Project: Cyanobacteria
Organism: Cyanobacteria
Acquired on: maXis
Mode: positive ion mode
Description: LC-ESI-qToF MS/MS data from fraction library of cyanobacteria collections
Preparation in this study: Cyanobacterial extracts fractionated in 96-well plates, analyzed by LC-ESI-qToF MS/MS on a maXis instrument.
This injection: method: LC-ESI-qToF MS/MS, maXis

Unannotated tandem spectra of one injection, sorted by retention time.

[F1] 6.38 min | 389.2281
207.099: 27
222.122: 37
239.121: 12
251.128: 22
263.125: 44
303.156: 100
304.162: 19
386.234: 14
387.254: 16
389.225: 33

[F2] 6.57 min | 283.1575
103.076: 61
166.130: 51
183.066: 57
223.168: 72
230.115: 56
237.176: 51
249.152: 48
265.148: 100
279.108: 54
281.150: 49

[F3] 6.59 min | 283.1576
116.071: 41
151.119: 35
160.068: 43
204.033: 42
219.169: 44
225.095: 38
241.072: 40
252.202: 38
265.146: 100
281.209: 36

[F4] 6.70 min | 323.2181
110.033: 13
121.063: 30
135.078: 11
208.143: 20
249.146: 100
250.148: 15
263.164: 30
305.209: 15
305.247: 10
323.220: 99

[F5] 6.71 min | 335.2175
125.097: 7
179.069: 8
233.152: 11
234.158: 100
235.131: 14
235.162: 29
251.188: 8
266.149: 12
275.158: 15
335.220: 45

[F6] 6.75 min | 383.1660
131.096: 11
136.980: 9
199.113: 9
257.077: 10
273.046: 12
302.158: 12
313.187: 9
367.227: 10
381.211: 12
383.169: 100

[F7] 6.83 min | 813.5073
245.152: 23
257.157: 18
259.170: 16
273.140: 17
289.140: 19
335.217: 20
341.213: 15
357.207: 17
409.261: 15
813.512: 100

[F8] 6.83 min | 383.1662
128.055: 6
132.050: 7
221.129: 7
255.182: 6
255.213: 6
305.207: 6
307.178: 7
309.114: 6
309.203: 41
383.168: 100

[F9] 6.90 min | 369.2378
82.076: 6
107.085: 6
137.058: 9
223.102: 8
245.117: 10
277.182: 12
311.684: 6
323.208: 8
367.270: 10
369.240: 100

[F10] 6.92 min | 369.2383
119.092: 7
229.123: 8
262.150: 7
275.145: 7
283.176: 7
309.202: 8
310.227: 12
323.224: 8
329.923: 7
369.239: 100

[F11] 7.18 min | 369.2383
155.089: 5
222.159: 7
239.086: 5
263.161: 38
264.165: 9
319.224: 12
320.233: 5
348.208: 5
367.227: 12
369.241: 100

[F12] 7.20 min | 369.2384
222.157: 3
235.130: 9
263.162: 15
264.164: 4
319.222: 17
320.232: 3
337.228: 4
350.274: 3
367.226: 20
369.241: 100

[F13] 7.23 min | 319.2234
119.086: 6
145.101: 9
217.152: 4
263.197: 4
275.198: 9
283.209: 5
317.118: 5
317.143: 5
317.208: 29
319.226: 100

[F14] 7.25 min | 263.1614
131.086: 5
147.119: 4
159.115: 4
167.080: 5
193.190: 5
201.126: 6
246.213: 4
247.170: 5
261.130: 25
263.161: 100

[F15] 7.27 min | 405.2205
142.027: 10
188.147: 10
221.132: 9
223.173: 11
235.130: 9
278.187: 9
337.234: 100
338.238: 16
359.216: 35
360.222: 9

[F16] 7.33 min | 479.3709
235.206: 18
268.167: 44
369.281: 27
387.290: 55
415.320: 17
433.331: 100
434.334: 30
461.361: 68
462.368: 24
479.373: 78

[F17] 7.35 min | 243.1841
183.083: 9
186.115: 17
200.130: 10
201.104: 11
201.138: 9
213.136: 10
228.168: 11
229.164: 10
239.158: 8
243.186: 100

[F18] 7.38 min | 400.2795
149.098: 8
167.114: 9
205.114: 10
235.070: 11
239.102: 8
264.093: 8
313.189: 9
319.226: 9
362.172: 9
400.282: 100

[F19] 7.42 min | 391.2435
149.022: 7
167.039: 6
213.086: 5
271.097: 5
282.895: 5
297.263: 5
353.169: 9
388.257: 6
389.165: 5
391.246: 100

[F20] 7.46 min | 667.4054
189.017: 38
263.155: 7
271.093: 19
272.100: 11
335.220: 12
337.236: 30
338.237: 7
353.172: 100
354.177: 19
355.174: 9

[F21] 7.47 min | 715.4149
179.067: 23
189.017: 21
219.098: 9
271.095: 34
353.172: 100
353.210: 28
354.174: 28
354.213: 13
385.234: 91
386.239: 17

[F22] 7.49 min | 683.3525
171.003: 7
189.017: 16
271.095: 25
272.099: 5
353.173: 100
354.174: 25
354.214: 6
355.171: 10
597.474: 5
681.375: 5

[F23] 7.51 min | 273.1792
109.107: 9
212.208: 14
229.214: 23
230.220: 79
247.240: 9
248.229: 13
267.055: 9
271.071: 8
271.183: 11
273.181: 100

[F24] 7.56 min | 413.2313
273.293: 7
291.240: 7
303.228: 100
304.232: 20
305.239: 8
337.232: 8
383.224: 59
384.227: 13
385.231: 14
413.232: 67

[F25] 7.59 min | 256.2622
102.089: 7
151.012: 8
161.001: 7
182.106: 7
195.145: 10
200.204: 7
211.213: 6
218.197: 7
231.140: 6
256.264: 100

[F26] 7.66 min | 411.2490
167.068: 11
284.174: 15
287.161: 15
295.166: 13
353.208: 14
364.201: 12
365.208: 100
366.211: 19
393.237: 14
411.251: 80

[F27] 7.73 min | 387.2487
217.120: 53
218.125: 16
258.160: 100
259.161: 13
261.144: 16
299.161: 94
300.165: 18
369.239: 14
370.245: 13
387.249: 86

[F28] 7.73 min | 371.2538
97.070: 10
171.120: 11
183.119: 8
237.129: 8
291.132: 9
307.205: 12
325.222: 11
353.248: 8
369.238: 16
371.255: 100

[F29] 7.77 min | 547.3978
161.092: 4
175.003: 4
251.201: 4
293.179: 100
294.182: 31
311.189: 51
312.193: 10
319.220: 4
329.198: 10
547.405: 25

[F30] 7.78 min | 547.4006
88.041: 4
293.179: 100
294.182: 16
297.173: 5
311.189: 62
312.193: 13
329.203: 21
330.204: 4
545.437: 4
547.403: 21

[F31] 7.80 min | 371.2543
129.069: 7
133.099: 7
171.115: 8
196.117: 6
199.108: 7
329.178: 6
337.017: 5
353.242: 6
369.242: 6
371.254: 100

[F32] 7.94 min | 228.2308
45.044: 5
115.966: 5
121.103: 5
128.958: 5
161.105: 6
163.091: 6
181.170: 6
186.955: 5
222.950: 5
228.233: 100

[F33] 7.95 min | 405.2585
97.068: 8
128.064: 9
195.026: 8
230.115: 8
235.075: 15
263.085: 8
269.108: 12
288.161: 8
307.185: 12
405.261: 100

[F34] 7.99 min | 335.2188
107.007: 12
110.034: 13
150.064: 8
151.044: 9
165.093: 8
195.097: 12
206.113: 7
221.114: 12
333.240: 14
335.218: 100

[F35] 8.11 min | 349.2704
129.071: 8
161.095: 7
187.120: 7
219.066: 9
219.175: 9
235.173: 9
311.249: 7
331.193: 7
346.245: 9
349.270: 100

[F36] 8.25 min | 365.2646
149.093: 45
222.157: 25
237.146: 15
251.160: 17
263.159: 21
277.177: 11
291.193: 18
347.254: 18
363.159: 12
365.268: 100

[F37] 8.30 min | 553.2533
107.087: 7
194.104: 7
207.094: 6
228.127: 6
229.084: 6
405.169: 6
441.253: 7
527.392: 7
551.354: 23
553.255: 100

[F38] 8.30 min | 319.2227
163.048: 7
229.078: 8
239.154: 6
242.168: 7
286.154: 7
295.159: 8
316.658: 7
317.118: 7
317.211: 11
319.224: 100

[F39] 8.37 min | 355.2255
117.070: 5
141.094: 5
189.170: 5
212.154: 5
288.916: 5
313.297: 8
325.197: 6
331.370: 5
332.311: 7
355.229: 100

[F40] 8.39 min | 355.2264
105.070: 4
220.928: 7
255.252: 4
275.172: 5
282.787: 5
288.926: 5
293.196: 4
331.306: 4
353.277: 6
355.227: 100

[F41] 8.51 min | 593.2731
460.221: 6
461.231: 9
491.245: 5
505.225: 4
520.245: 4
533.254: 16
534.262: 16
565.231: 4
565.276: 4
593.275: 100

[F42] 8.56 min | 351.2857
151.095: 6
159.118: 8
165.164: 8
181.200: 7
326.131: 7
328.183: 7
333.279: 12
334.277: 9
349.183: 33
351.288: 100

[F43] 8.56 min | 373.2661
104.995: 8
155.101: 5
208.245: 6
217.193: 6
288.922: 6
317.207: 7
320.099: 6
358.285: 6
373.268: 100

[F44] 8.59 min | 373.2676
147.114: 5
165.157: 5
179.087: 5
259.104: 6
269.137: 5
295.190: 5
310.838: 5
359.307: 5
371.227: 5
373.270: 100

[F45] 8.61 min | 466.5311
149.091: 7
158.010: 8
202.988: 7
215.122: 7
224.061: 7
243.896: 8
284.178: 7
441.279: 7
463.307: 10
466.534: 100

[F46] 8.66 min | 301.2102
156.184: 8
187.166: 8
223.090: 7
240.241: 9
241.239: 11
241.892: 7
257.248: 26
258.252: 41
287.897: 8
301.212: 100

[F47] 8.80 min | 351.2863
100.076: 4
189.121: 2
218.166: 3
231.174: 3
293.283: 10
302.256: 5
303.265: 23
304.267: 8
349.184: 11
351.286: 100

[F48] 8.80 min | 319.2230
188.131: 7
194.068: 5
210.061: 7
245.059: 6
261.129: 5
288.252: 7
302.729: 6
317.143: 6
317.206: 10
319.224: 100

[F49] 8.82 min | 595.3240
421.240: 10
479.241: 8
480.234: 3
494.262: 6
522.299: 10
523.304: 5
533.261: 6
567.293: 12
593.279: 12
595.327: 100

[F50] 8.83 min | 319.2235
107.085: 4
185.885: 4
188.128: 3
193.195: 3
317.093: 4
317.206: 5
319.224: 100

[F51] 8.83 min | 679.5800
189.125: 4
279.164: 4
303.267: 7
305.273: 4
324.268: 5
326.263: 4
337.242: 12
351.286: 100
352.287: 26
353.290: 5

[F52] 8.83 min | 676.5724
302.250: 8
303.265: 12
337.235: 7
346.304: 10
351.288: 100
352.292: 14
512.416: 9
512.932: 8
674.408: 8
674.450: 7

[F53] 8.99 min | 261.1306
92.094: 8
131.000: 8
190.143: 8
200.134: 10
238.140: 11
239.887: 8
259.077: 8
259.116: 11
259.294: 9
261.129: 100

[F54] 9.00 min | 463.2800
232.137: 62
294.930: 68
363.218: 63
378.212: 63
389.214: 72
390.216: 66
393.213: 82
443.356: 100
461.327: 69
461.358: 74

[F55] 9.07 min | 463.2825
159.115: 69
226.956: 71
239.145: 72
276.153: 100
384.087: 79
399.056: 90
399.235: 72
420.295: 84
444.290: 78
445.357: 69

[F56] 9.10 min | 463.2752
120.097: 55
168.064: 60
178.110: 61
254.137: 59
289.172: 51
335.331: 59
397.177: 52
411.322: 52
425.345: 100
463.269: 98

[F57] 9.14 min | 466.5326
188.101: 7
222.164: 8
270.317: 8
385.184: 6
404.365: 6
426.352: 6
450.305: 6
463.786: 7
464.310: 12
466.534: 100

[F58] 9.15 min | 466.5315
175.140: 3
265.217: 3
384.196: 3
403.837: 4
424.447: 3
463.268: 6
463.774: 13
464.278: 5
464.308: 3
466.535: 100

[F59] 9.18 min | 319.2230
113.061: 3
135.083: 3
160.138: 4
234.959: 5
259.129: 3
279.869: 4
317.117: 4
317.176: 4
317.207: 7
319.224: 100

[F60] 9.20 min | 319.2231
148.123: 3
188.123: 4
217.073: 4
316.169: 4
317.088: 2
317.122: 3
317.204: 3
319.225: 100

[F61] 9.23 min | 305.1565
125.133: 7
129.990: 7
133.035: 6
225.875: 6
253.167: 6
261.915: 7
262.853: 6
303.106: 11
303.172: 8
305.157: 100

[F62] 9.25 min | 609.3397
336.930: 5
421.239: 7
435.252: 6
507.271: 5
523.301: 9
553.279: 5
573.336: 5
581.313: 13
582.313: 7
609.343: 100

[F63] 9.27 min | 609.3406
421.240: 4
422.240: 3
476.260: 2
493.261: 2
522.298: 5
535.307: 3
553.277: 1
581.310: 7
582.312: 3
609.342: 100

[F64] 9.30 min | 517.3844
155.037: 11
226.951: 15
328.211: 10
345.234: 15
430.896: 10
443.018: 11
443.313: 48
499.363: 16
503.304: 11
517.382: 100

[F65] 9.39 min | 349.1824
142.074: 6
151.039: 10
151.095: 6
176.153: 8
178.964: 6
217.120: 7
278.899: 6
347.176: 7
347.259: 17
349.184: 100

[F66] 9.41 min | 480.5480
165.098: 5
226.956: 5
228.272: 9
304.283: 5
307.894: 6
365.307: 5
417.322: 8
441.325: 7
462.323: 6
480.549: 100

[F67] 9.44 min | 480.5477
168.063: 7
268.318: 4
343.128: 4
366.225: 4
370.147: 3
377.322: 4
419.239: 4
441.334: 7
478.780: 4
480.550: 100

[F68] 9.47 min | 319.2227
95.051: 7
136.968: 7
243.085: 6
245.063: 5
251.125: 6
253.873: 5
317.122: 20
317.150: 5
317.205: 14
319.224: 100

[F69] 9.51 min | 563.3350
121.105: 7
131.091: 6
158.110: 6
226.950: 8
362.924: 9
363.932: 7
430.917: 7
529.332: 7
561.394: 7
563.337: 100

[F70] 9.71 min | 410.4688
101.008: 9
133.980: 10
155.015: 9
243.178: 9
270.320: 12
319.234: 9
333.276: 18
351.033: 9
366.396: 9
410.469: 100

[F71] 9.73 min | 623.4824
252.870: 7
295.193: 8
420.880: 9
491.327: 10
549.410: 11
619.443: 7
620.409: 13
621.401: 14
621.458: 8
623.487: 100

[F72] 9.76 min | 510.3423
221.121: 10
254.296: 11
441.328: 16
471.812: 9
507.255: 9
507.319: 21
508.334: 15
508.583: 100
508.825: 13
510.343: 46

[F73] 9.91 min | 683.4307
137.099: 8
161.092: 7
175.106: 9
191.179: 9
459.951: 6
477.318: 6
495.268: 6
504.251: 7
681.452: 6
683.434: 100

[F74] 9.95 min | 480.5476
153.164: 3
155.144: 3
210.124: 3
226.948: 3
320.997: 3
345.295: 3
345.806: 3
409.230: 3
478.269: 3
480.550: 100

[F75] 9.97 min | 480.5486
93.077: 3
144.079: 4
228.259: 5
271.332: 3
333.217: 4
337.137: 4
338.150: 3
355.236: 3
420.311: 3
480.549: 100

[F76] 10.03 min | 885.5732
410.480: 8
413.264: 34
414.269: 9
494.562: 14
495.299: 100
495.576: 6
496.301: 42
497.306: 8
815.518: 5
885.580: 9

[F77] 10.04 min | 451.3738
177.047: 6
235.127: 6
319.743: 7
333.838: 6
413.267: 15
414.270: 6
444.793: 7
448.280: 7
448.359: 6
451.375: 100

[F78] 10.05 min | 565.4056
149.092: 15
158.963: 13
173.078: 12
226.947: 31
235.130: 100
294.941: 17
319.226: 12
362.925: 43
394.290: 11
422.332: 14

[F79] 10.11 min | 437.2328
124.917: 9
167.039: 9
184.887: 13
369.140: 7
371.163: 10
397.201: 8
434.204: 7
434.288: 10
435.218: 10
437.236: 100

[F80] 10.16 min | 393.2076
149.025: 11
158.083: 6
225.161: 6
226.953: 4
239.240: 6
279.158: 6
390.298: 6
391.191: 5
393.209: 100

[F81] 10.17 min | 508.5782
155.089: 12
226.115: 11
242.103: 11
258.304: 12
437.232: 11
438.234: 16
473.529: 13
505.304: 11
506.567: 15
508.580: 100

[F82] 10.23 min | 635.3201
226.951: 8
362.924: 8
430.913: 5
461.232: 8
462.238: 4
561.284: 24
562.286: 16
563.301: 14
607.296: 5
635.321: 100

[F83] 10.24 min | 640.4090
145.125: 20
226.950: 20
512.763: 22
562.292: 25
564.297: 21
636.333: 27
637.331: 60
638.326: 46
638.342: 46
640.411: 100

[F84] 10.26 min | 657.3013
72.029: 6
183.101: 6
184.978: 5
271.070: 7
346.784: 6
420.887: 6
539.241: 5
565.258: 5
655.386: 6
657.304: 100

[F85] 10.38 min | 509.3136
140.084: 11
226.948: 12
227.956: 11
262.921: 11
445.797: 13
506.349: 11
507.327: 68
507.570: 11
507.802: 21
509.318: 100

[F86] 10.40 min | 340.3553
159.110: 4
271.125: 5
290.704: 4
294.889: 4
338.191: 8
338.339: 4
340.358: 100

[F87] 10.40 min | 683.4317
129.986: 10
215.092: 10
226.953: 11
271.090: 12
431.141: 10
476.948: 10
514.302: 9
667.445: 14
681.691: 10
683.434: 100

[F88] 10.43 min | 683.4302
209.159: 7
216.929: 7
226.953: 13
283.269: 7
344.774: 7
556.852: 7
613.346: 8
680.273: 7
680.444: 7
683.433: 100

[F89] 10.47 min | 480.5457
111.045: 4
226.950: 5
242.279: 6
243.281: 6
263.158: 8
441.297: 32
442.300: 15
477.235: 4
478.279: 4
480.550: 100

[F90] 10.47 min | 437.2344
158.972: 8
184.886: 13
185.891: 8
252.870: 7
289.196: 8
313.165: 7
315.168: 7
321.868: 8
411.952: 7
437.234: 100

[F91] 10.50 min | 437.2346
164.921: 8
188.997: 8
214.253: 8
271.221: 9
293.885: 9
304.269: 7
315.161: 9
320.865: 8
352.160: 8
437.235: 100

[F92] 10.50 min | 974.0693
158.963: 6
226.950: 23
362.929: 17
441.300: 10
492.455: 8
494.564: 100
495.570: 24
496.565: 8
702.857: 8
838.832: 8

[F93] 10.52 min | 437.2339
133.088: 6
212.053: 6
231.086: 5
232.122: 6
252.875: 10
301.168: 5
371.162: 5
434.208: 8
435.224: 6
437.237: 100

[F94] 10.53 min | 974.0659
226.952: 29
362.925: 14
430.911: 12
441.293: 7
494.565: 100
495.570: 36
554.411: 8
702.864: 7
969.641: 8
970.651: 12

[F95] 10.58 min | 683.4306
91.001: 12
149.105: 11
285.001: 10
408.860: 12
497.303: 10
601.274: 15
613.338: 16
647.882: 13
681.316: 19
683.434: 100

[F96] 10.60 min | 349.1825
175.955: 5
176.142: 5
201.152: 6
298.206: 7
313.922: 5
318.168: 5
346.158: 4
347.135: 11
347.301: 5
349.184: 100

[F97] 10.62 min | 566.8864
158.966: 87
159.962: 16
226.951: 100
282.319: 18
294.935: 40
361.967: 15
362.926: 91
430.912: 84
431.905: 16
564.315: 19

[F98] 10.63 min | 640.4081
122.090: 15
162.127: 16
203.064: 15
214.127: 14
226.950: 12
228.957: 17
283.256: 20
403.949: 14
571.311: 14
640.410: 100

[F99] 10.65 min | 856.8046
226.952: 28
294.934: 12
315.151: 18
438.502: 65
439.504: 16
440.504: 10
441.296: 100
442.299: 48
495.568: 18
720.846: 10

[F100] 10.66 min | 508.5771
171.050: 8
214.116: 11
276.964: 8
304.988: 8
345.085: 8
438.245: 8
441.296: 44
442.292: 18
506.291: 7
508.581: 100

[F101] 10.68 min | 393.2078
104.962: 3
120.013: 3
188.979: 4
199.108: 4
199.167: 4
240.264: 4
289.897: 4
391.175: 4
391.253: 3
393.211: 100

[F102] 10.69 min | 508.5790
210.122: 9
440.824: 8
441.295: 44
442.306: 15
443.310: 12
445.709: 9
506.509: 9
506.566: 10
506.779: 11
508.578: 100

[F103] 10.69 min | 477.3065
242.289: 55
256.265: 99
268.870: 52
270.979: 46
459.275: 77
473.803: 51
474.349: 54
474.791: 56
475.351: 93
477.313: 100

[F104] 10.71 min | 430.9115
115.067: 7
149.035: 9
158.963: 29
226.951: 100
227.957: 19
233.044: 7
340.802: 8
374.263: 8
415.255: 13
429.320: 32

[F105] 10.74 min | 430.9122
158.965: 23
158.986: 11
184.891: 16
225.923: 12
226.950: 100
228.969: 12
362.921: 17
414.327: 10
429.264: 18
429.318: 33

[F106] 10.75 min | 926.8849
226.954: 12
267.992: 9
494.562: 100
495.568: 65
496.566: 14
508.582: 13
719.868: 11
922.008: 14
923.017: 9
924.034: 13

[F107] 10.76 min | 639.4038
200.957: 8
226.952: 27
271.153: 8
347.184: 9
349.175: 8
432.961: 8
570.314: 11
591.298: 8
636.441: 8
639.407: 100

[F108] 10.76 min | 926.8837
158.963: 16
226.948: 34
261.117: 9
311.927: 10
430.909: 13
494.566: 100
495.571: 36
922.008: 12
923.018: 24
924.011: 12

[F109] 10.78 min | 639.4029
135.081: 4
158.966: 6
226.951: 21
237.045: 4
336.261: 4
607.901: 5
629.484: 4
637.338: 9
637.423: 5
639.406: 100

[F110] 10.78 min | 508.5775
170.094: 7
237.026: 7
270.313: 10
306.894: 11
417.241: 8
435.212: 8
441.292: 19
442.296: 9
442.877: 10
508.579: 100

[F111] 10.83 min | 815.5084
207.095: 9
226.951: 31
301.210: 8
311.835: 10
362.929: 14
400.214: 15
403.250: 9
474.938: 13
494.563: 9
815.508: 100

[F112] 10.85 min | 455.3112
167.145: 2
184.889: 2
237.063: 2
247.124: 2
319.229: 2
320.866: 3
320.951: 2
329.170: 3
453.208: 5
455.313: 100

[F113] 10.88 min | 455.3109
172.116: 2
252.871: 3
315.156: 3
318.863: 3
319.220: 3
452.525: 3
453.208: 2
453.246: 3
453.787: 3
455.313: 100

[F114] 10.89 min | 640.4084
164.000: 18
226.947: 14
263.098: 14
307.126: 15
401.936: 21
511.202: 13
540.911: 14
638.338: 15
638.413: 21
640.411: 100

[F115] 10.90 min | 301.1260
153.088: 8
165.008: 8
184.888: 13
185.043: 9
185.892: 16
258.275: 9
262.115: 8
299.162: 10
299.212: 14
301.126: 100

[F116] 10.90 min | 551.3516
158.965: 20
226.946: 10
254.286: 10
331.175: 10
367.060: 12
477.318: 10
481.259: 27
482.266: 15
549.431: 10
551.351: 100

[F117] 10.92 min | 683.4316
133.100: 5
135.001: 5
158.962: 5
164.922: 5
214.110: 5
291.224: 5
457.833: 5
550.354: 5
681.404: 5
683.435: 100

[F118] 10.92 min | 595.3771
158.962: 13
184.893: 19
215.087: 9
226.951: 21
252.879: 12
259.114: 8
294.936: 8
310.316: 8
331.179: 8
595.381: 100
